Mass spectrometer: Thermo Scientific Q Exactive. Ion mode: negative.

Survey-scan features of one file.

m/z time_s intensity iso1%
489.278 114 2.8e6 30
265.148 116 3.3e6 13
473.283 117 3.8e6 -
325.185 118 2.1e7 19
339.200 118 1.2e7 21
311.169 118 2.0e7 18
297.153 119 6.6e6 16
251.969 120 6.7e6 19
252.968 120 4.6e6 19
226.916 122 1.9e6 -
321.174 122 1.8e6 -
224.919 124 2.7e6 -
286.623 126 2.5e6 29
292.623 126 2.3e6 33
279.615 127 4.0e6 31
355.286 128 2.3e6 25
165.056 129 2.2e6 10
248.080 129 1.3e7 29
313.239 132 6.8e6 20
430.333 132 2.2e6 -
423.385 133 2.1e6 -
769.503 133 9.9e6 46
365.343 133 1.1e7 24
396.348 133 6.0e6 27
655.474 133 3.5e6 49
295.610 133 1.9e6 -
327.233 134 2.9e8 24
381.338 134 6.7e6 23
363.327 134 2.4e6 34
337.311 134 3.3e6 24
339.327 134 2.6e6 35
357.280 134 2.4e6 27
355.264 135 3.8e6 27
267.088 135 3.2e6 14
331.264 135 2.3e7 23
311.296 135 7.8e6 22
631.474 135 5.4e6 50
333.280 135 2.4e6 25
329.249 136 4.9e7 23
309.280 136 2.5e7 21
